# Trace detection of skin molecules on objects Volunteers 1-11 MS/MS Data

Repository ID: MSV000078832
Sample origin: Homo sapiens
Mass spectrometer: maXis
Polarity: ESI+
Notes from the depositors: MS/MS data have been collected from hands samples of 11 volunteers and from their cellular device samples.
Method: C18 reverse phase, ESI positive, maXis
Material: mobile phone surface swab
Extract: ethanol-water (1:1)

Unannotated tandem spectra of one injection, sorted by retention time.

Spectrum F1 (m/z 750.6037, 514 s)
157.130: 21, 158.973: 20, 267.163: 23, 360.330: 20, 413.266: 100, 414.273: 53, 415.268: 41, 424.819: 25, 696.772: 27, 710.386: 20, 715.013: 20, 734.723: 27, 735.219: 26, 748.511: 21

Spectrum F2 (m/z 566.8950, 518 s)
117.039: 36, 158.963: 39, 179.955: 23, 185.886: 24, 226.951: 100, 227.002: 22, 228.142: 26, 230.932: 22, 253.171: 26, 429.192: 27, 430.915: 34, 523.350: 22, 563.404: 22, 565.256: 22

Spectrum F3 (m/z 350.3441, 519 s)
95.085: 26, 109.102: 30, 171.193: 32, 187.928: 19, 207.180: 29, 209.088: 24, 216.925: 14, 265.965: 35, 321.320: 13, 350.344: 100

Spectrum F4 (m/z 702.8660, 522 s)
101.097: 18, 213.944: 16, 226.950: 100, 364.183: 17, 364.931: 16, 382.302: 19, 425.343: 17, 430.915: 42, 603.404: 16, 675.439: 24, 688.595: 17, 700.436: 27, 700.637: 29, 701.130: 20

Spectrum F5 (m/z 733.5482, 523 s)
226.955: 91, 294.952: 40, 367.370: 43, 423.242: 35, 430.921: 92, 678.767: 35, 713.136: 38, 716.470: 38, 716.795: 38, 720.479: 46, 730.460: 43, 731.136: 38, 731.541: 45, 733.543: 100

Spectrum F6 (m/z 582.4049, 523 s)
117.095: 19, 158.971: 17, 243.179: 20, 300.232: 18, 342.325: 16, 425.343: 16, 445.343: 23, 497.838: 19, 537.355: 16, 566.613: 20, 579.374: 29, 580.399: 17, 580.900: 23, 582.401: 100

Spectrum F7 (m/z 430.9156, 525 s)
90.978: 39, 105.079: 19, 149.131: 18, 158.964: 22, 226.951: 100, 252.187: 20, 284.897: 19, 294.938: 34, 318.880: 21, 359.095: 18, 382.332: 20, 428.305: 23, 429.318: 18, 429.372: 77

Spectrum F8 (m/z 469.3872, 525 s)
106.901: 8, 123.132: 7, 135.058: 7, 142.121: 8, 147.122: 7, 200.960: 7, 230.925: 6, 265.957: 10, 279.116: 6, 300.887: 6, 302.247: 9, 455.337: 8, 467.216: 7, 469.384: 100

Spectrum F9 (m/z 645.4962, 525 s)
215.144: 42, 226.952: 60, 247.835: 42, 272.192: 38, 407.336: 85, 492.919: 37, 528.992: 39, 532.359: 42, 631.421: 44, 643.420: 40, 643.473: 55, 643.786: 42, 643.907: 78, 645.489: 100

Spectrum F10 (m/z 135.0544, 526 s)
117.959: 24, 135.056: 100

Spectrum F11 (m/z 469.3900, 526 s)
86.095: 9, 132.986: 10, 184.921: 9, 200.959: 10, 211.186: 9, 233.748: 9, 270.250: 10, 338.355: 9, 360.367: 11, 404.909: 9, 440.325: 10, 467.312: 13, 467.780: 11, 469.387: 100

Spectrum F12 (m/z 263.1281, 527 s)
202.110: 29, 222.190: 32, 261.173: 19, 263.125: 100

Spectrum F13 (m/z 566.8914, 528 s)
90.980: 31, 117.095: 30, 120.948: 30, 158.961: 78, 185.137: 43, 226.956: 69, 291.230: 28, 295.916: 29, 338.344: 27, 362.931: 90, 397.298: 26, 430.914: 100, 542.652: 30, 564.707: 27

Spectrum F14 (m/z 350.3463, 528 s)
95.082: 13, 97.096: 16, 137.130: 15, 142.091: 26, 151.108: 13, 210.179: 17, 272.971: 13, 306.892: 15, 321.311: 48, 323.311: 14, 333.311: 13, 348.235: 15, 348.324: 15, 350.345: 100

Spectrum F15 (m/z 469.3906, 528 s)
158.961: 13, 200.952: 14, 228.127: 14, 255.165: 16, 272.304: 12, 276.227: 12, 343.132: 13, 385.201: 15, 401.351: 14, 467.303: 13, 467.363: 15, 467.522: 13, 467.832: 16, 469.389: 100

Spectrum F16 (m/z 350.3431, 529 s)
171.182: 90, 216.951: 100, 219.210: 84, 251.127: 60, 264.934: 55, 291.278: 67, 331.911: 86

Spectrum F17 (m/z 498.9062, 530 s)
129.052: 27, 156.948: 35, 158.961: 100, 174.950: 34, 178.929: 27, 226.950: 55, 227.956: 26, 235.134: 35, 252.877: 31, 252.899: 25, 261.154: 30, 277.203: 24, 294.931: 47, 362.935: 45

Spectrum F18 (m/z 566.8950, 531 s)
117.093: 21, 158.965: 35, 214.160: 23, 224.933: 20, 226.950: 100, 226.978: 20, 294.940: 21, 362.918: 33, 362.959: 18, 366.426: 17, 409.352: 19, 430.913: 22, 565.001: 22, 565.365: 18

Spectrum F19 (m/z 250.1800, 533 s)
130.850: 30, 184.914: 19, 228.993: 17, 250.181: 100

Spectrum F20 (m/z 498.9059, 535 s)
90.976: 25, 158.963: 42, 159.972: 17, 175.150: 21, 226.951: 100, 227.948: 25, 241.298: 16, 294.933: 16, 310.313: 21, 329.246: 17, 362.923: 40, 431.267: 18, 464.749: 16, 497.351: 17

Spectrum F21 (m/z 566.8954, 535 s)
158.966: 19, 173.156: 19, 185.136: 23, 226.954: 81, 246.932: 17, 294.983: 22, 362.926: 29, 379.260: 21, 430.918: 100, 498.919: 17, 534.843: 20, 546.701: 17, 564.435: 18, 566.904: 24

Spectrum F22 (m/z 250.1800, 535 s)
158.873: 23, 203.915: 26, 226.002: 19, 250.179: 100

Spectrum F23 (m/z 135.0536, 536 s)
74.917: 22, 106.071: 25, 121.102: 28, 135.054: 100

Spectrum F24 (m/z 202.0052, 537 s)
121.966: 29, 135.001: 41, 135.047: 33, 162.906: 34, 178.991: 100, 180.984: 30, 188.985: 21, 190.986: 38

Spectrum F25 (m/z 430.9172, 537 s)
158.966: 35, 199.037: 20, 226.952: 100, 226.984: 19, 227.947: 20, 294.944: 19, 297.102: 24, 303.308: 23, 336.325: 25, 338.338: 25, 344.264: 24, 362.934: 22, 428.311: 20, 429.323: 42

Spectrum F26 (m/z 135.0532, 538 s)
83.737: 100, 135.055: 73

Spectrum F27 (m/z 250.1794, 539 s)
204.959: 18, 222.177: 30, 229.036: 13, 250.177: 100

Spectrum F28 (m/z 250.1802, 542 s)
249.127: 84, 249.188: 36, 249.227: 48, 250.179: 100

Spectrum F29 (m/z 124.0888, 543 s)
82.063: 19, 105.956: 34, 124.089: 100

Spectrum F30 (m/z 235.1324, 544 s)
216.977: 30, 235.131: 100

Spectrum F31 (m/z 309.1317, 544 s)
158.915: 5, 174.939: 38, 181.093: 48, 223.102: 34, 226.956: 38, 247.237: 38, 248.026: 36, 248.048: 10, 307.155: 37, 309.127: 100

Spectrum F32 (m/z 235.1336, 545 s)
111.925: 93, 122.942: 14, 138.017: 100, 205.095: 67

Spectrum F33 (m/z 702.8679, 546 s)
158.963: 42, 226.951: 100, 243.943: 17, 244.160: 22, 272.175: 19, 362.920: 25, 430.915: 67, 498.898: 20, 566.913: 26, 592.805: 19, 650.175: 18, 664.960: 17, 671.856: 20, 699.471: 18

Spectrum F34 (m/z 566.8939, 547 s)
90.978: 15, 156.985: 14, 162.888: 15, 226.951: 100, 228.959: 18, 362.925: 44, 363.940: 16, 365.942: 18, 390.257: 16, 430.909: 34, 466.289: 15, 495.334: 14, 547.844: 19, 553.140: 18

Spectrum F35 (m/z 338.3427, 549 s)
95.083: 28, 111.867: 17, 111.905: 19, 139.108: 24, 159.035: 22, 168.188: 23, 191.192: 39, 240.054: 21, 256.755: 20, 303.315: 27, 321.344: 23, 335.235: 16, 336.008: 13, 338.339: 100

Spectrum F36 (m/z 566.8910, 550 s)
90.974: 70, 158.961: 67, 226.952: 89, 239.168: 34, 251.169: 42, 362.934: 100, 406.388: 45, 430.915: 74, 448.856: 38, 449.063: 39, 479.555: 33, 523.437: 39, 564.378: 37, 564.510: 41

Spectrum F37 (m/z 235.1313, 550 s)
136.059: 22, 171.188: 26, 172.873: 17, 184.971: 12, 210.901: 24, 235.134: 100

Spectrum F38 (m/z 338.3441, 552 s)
100.078: 67, 126.116: 74, 128.110: 100, 135.003: 61, 135.121: 98, 177.156: 88, 218.910: 91, 251.229: 47, 268.853: 56, 271.327: 68, 303.300: 70, 304.303: 68, 321.312: 72, 322.318: 72

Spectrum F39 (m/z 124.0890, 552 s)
83.063: 31, 105.955: 48, 122.095: 57, 124.089: 100

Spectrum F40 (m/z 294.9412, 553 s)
90.976: 68, 158.965: 100, 226.949: 92, 269.914: 35, 293.240: 35

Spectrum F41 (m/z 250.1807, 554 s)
117.968: 15, 122.104: 33, 220.859: 21, 228.893: 20, 250.177: 100

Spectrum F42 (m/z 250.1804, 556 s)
93.072: 31, 132.988: 20, 229.002: 33, 250.180: 100

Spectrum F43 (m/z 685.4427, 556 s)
174.937: 37, 282.246: 35, 352.860: 37, 369.222: 36, 430.965: 35, 656.608: 38, 658.781: 35, 664.131: 46, 665.721: 38, 668.182: 38, 675.812: 33, 683.366: 40, 683.553: 76, 685.438: 100

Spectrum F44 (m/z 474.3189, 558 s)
160.970: 32, 163.150: 33, 226.953: 29, 263.131: 45, 269.260: 37, 291.163: 42, 360.174: 42, 360.324: 100, 362.333: 28, 385.337: 45, 406.325: 72, 407.339: 39, 471.280: 29, 471.327: 42

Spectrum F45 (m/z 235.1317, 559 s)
101.095: 35, 212.017: 23, 212.049: 30, 217.185: 22, 235.134: 100

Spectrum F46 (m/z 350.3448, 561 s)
90.974: 100, 95.084: 71, 125.093: 84, 128.139: 91, 130.023: 95, 193.077: 49, 209.871: 49, 212.199: 58, 303.302: 67, 320.731: 45, 321.321: 60, 336.328: 45, 340.704: 60, 348.182: 78

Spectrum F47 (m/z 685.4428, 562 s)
175.132: 39, 226.950: 75, 505.384: 38, 546.174: 40, 624.843: 37, 643.030: 40, 667.926: 70, 668.843: 46, 681.942: 43, 682.415: 54, 682.674: 39, 682.787: 67, 683.116: 45, 685.435: 100

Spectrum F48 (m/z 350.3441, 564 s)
90.976: 24, 114.091: 23, 137.133: 17, 138.960: 26, 212.200: 31, 216.924: 17, 219.204: 19, 239.959: 22, 310.884: 22, 322.315: 23, 327.945: 18, 334.191: 26, 348.228: 27, 350.340: 100

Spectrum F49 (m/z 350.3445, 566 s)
98.987: 14, 109.103: 16, 111.121: 14, 173.103: 9, 175.037: 9, 175.145: 9, 224.205: 12, 226.950: 11, 233.055: 16, 246.981: 13, 303.311: 10, 307.939: 18, 321.317: 13, 350.343: 100

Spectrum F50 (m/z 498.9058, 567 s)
90.976: 26, 129.989: 9, 139.032: 11, 158.965: 41, 226.951: 100, 226.987: 11, 227.966: 13, 294.943: 9, 325.292: 13, 362.927: 49, 364.935: 8, 433.462: 9, 475.338: 11, 497.383: 9

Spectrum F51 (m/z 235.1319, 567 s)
148.036: 20, 153.129: 23, 167.006: 25, 167.919: 20, 219.133: 22, 235.131: 100

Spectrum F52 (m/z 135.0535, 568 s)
120.066: 80, 125.113: 38, 135.052: 100

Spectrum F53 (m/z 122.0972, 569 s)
103.954: 21, 122.097: 100

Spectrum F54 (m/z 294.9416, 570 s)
90.977: 80, 156.986: 18, 158.963: 100, 159.173: 6, 182.055: 29, 226.804: 15, 226.953: 73, 227.043: 8, 227.964: 18, 271.084: 15, 293.139: 36

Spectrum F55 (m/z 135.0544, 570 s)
102.108: 69, 127.004: 25, 135.053: 100

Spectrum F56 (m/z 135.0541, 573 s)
93.059: 30, 105.956: 51, 121.091: 51, 135.052: 100

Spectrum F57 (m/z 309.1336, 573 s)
90.979: 51, 121.097: 41, 158.970: 46, 190.142: 42, 226.950: 10, 243.887: 31, 248.139: 38, 262.872: 57, 309.131: 100

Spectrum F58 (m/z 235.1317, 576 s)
136.075: 16, 199.877: 11, 209.206: 17, 222.883: 17, 232.798: 9, 235.132: 100

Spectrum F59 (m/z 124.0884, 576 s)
79.982: 18, 105.954: 15, 108.073: 19, 124.087: 100

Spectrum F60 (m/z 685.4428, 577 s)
214.171: 47, 217.203: 50, 226.961: 72, 308.700: 56, 420.363: 49, 631.419: 46, 643.738: 46, 645.813: 62, 654.424: 51, 664.932: 56, 682.021: 54, 682.445: 53, 682.972: 47, 683.547: 100

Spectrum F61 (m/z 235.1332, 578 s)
122.883: 5, 189.880: 28, 221.942: 9, 235.130: 100

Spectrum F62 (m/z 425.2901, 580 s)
218.919: 19, 226.951: 23, 256.018: 9, 381.382: 18, 415.253: 36, 423.394: 20, 425.288: 100

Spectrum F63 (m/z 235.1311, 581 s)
193.011: 36, 219.905: 37, 222.906: 40, 235.129: 100

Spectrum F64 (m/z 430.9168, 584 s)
90.977: 19, 158.964: 38, 203.107: 9, 207.074: 10, 226.954: 100, 226.997: 11, 227.960: 16, 228.954: 8, 294.944: 31, 311.298: 9, 339.341: 11, 362.932: 9, 363.941: 13, 428.744: 17

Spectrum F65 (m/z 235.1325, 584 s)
187.885: 16, 189.886: 31, 193.110: 26, 212.908: 34, 235.131: 100

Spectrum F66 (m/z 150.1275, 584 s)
135.105: 32, 150.126: 100

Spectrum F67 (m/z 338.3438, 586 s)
107.085: 67, 109.107: 96, 140.114: 62, 143.119: 100, 149.164: 98, 196.205: 85, 200.955: 69, 203.024: 89, 203.978: 81, 254.245: 75, 305.320: 75, 313.809: 75, 322.322: 67, 336.269: 65

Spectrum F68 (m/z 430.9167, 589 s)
90.976: 15, 158.964: 22, 226.952: 100, 227.952: 7, 228.957: 7, 229.038: 7, 259.117: 9, 311.310: 8, 362.934: 14, 369.364: 7, 388.355: 7, 428.233: 9, 428.740: 8, 429.319: 9

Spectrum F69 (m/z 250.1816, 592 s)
224.916: 100, 229.042: 85

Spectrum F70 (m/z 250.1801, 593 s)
208.163: 71, 235.128: 100, 239.036: 91, 247.952: 33

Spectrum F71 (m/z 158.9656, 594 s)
90.977: 100, 145.089: 31

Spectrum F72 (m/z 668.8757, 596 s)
90.976: 35, 158.962: 51, 196.074: 18, 226.950: 100, 227.950: 17, 277.180: 20, 283.222: 17, 283.262: 17, 290.163: 17, 311.295: 21, 340.195: 17, 362.925: 36, 618.600: 23, 655.436: 23

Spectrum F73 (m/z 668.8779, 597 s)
81.069: 33, 90.989: 34, 158.968: 70, 185.084: 43, 226.952: 100, 270.918: 36, 311.292: 34, 430.914: 66, 566.946: 38, 601.482: 36, 629.442: 39, 634.446: 36, 658.108: 37, 665.558: 33

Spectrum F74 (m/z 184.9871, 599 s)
114.956: 44, 116.973: 28, 117.981: 37, 125.986: 36, 132.965: 27, 133.981: 23, 140.995: 40, 142.989: 24, 143.959: 100, 143.996: 69, 161.970: 87, 163.964: 38, 179.980: 39, 184.985: 30

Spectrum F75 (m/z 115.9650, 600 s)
86.059: 8, 89.918: 18, 92.954: 30, 97.990: 9, 103.024: 23, 115.964: 100

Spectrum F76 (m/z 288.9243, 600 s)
84.961: 25, 90.977: 44, 174.795: 25, 187.002: 22, 220.935: 100, 224.933: 22, 230.908: 22, 232.941: 26, 238.907: 29, 246.085: 27, 247.917: 23, 250.023: 24, 265.129: 33, 268.931: 24
